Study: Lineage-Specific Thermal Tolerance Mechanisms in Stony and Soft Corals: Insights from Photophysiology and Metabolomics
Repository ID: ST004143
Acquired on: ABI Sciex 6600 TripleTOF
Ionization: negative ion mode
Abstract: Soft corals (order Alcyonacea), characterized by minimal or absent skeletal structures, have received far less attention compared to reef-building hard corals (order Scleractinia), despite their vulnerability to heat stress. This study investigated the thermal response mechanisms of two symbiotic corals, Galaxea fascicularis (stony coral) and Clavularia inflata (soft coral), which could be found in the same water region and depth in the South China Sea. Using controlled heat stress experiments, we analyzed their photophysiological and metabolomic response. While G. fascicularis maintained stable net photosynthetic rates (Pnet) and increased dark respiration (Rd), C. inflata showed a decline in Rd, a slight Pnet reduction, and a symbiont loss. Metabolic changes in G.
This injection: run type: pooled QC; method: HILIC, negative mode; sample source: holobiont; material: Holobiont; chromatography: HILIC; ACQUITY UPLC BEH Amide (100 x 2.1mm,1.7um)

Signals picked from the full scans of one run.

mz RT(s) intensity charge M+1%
553.517 155 6.0e3 - -
367.060 155 5.5e3 - -
665.181 155 5.1e3 - -
603.336 155 4.7e3 - -
92.025 155 4.5e3 - -
760.515 155 3.9e3 - -
124.991 155 3.3e3 - -
963.494 155 2.9e3 - -
1005.487 155 2.7e3 - -
1008.503 155 2.5e3 - -
107.036 156 3.8e4 - -
243.062 156 2.4e4 - -
170.024 156 2.2e4 - -
134.891 156 1.5e4 1 10
730.465 156 1.2e4 - -
653.200 156 9.1e3 1 33
300.039 156 7.9e3 - -
172.021 156 6.9e3 - -
271.999 156 6.7e3 - -
320.051 156 4.3e3 - -
218.013 156 3.5e3 - -
339.118 156 3.3e3 - -
252.033 156 3.2e3 - -
452.094 156 3.2e3 - -
395.243 156 2.2e3 - -
419.086 157 2.6e4 - -
939.487 157 2.5e4 1 67
553.268 157 1.7e4 1 26
367.211 157 1.1e4 - -
873.340 157 1.0e4 1 51
1167.497 157 8.0e3 - -
421.084 157 5.9e3 - -
558.337 157 3.9e3 - -
673.173 157 3.5e3 - -
732.475 157 2.4e3 - -
381.088 157 2.4e3 - -
670.192 157 3.1e4 1 33
733.180 157 3.0e4 1 44
577.324 157 2.5e4 1 28
641.110 157 2.4e4 - -
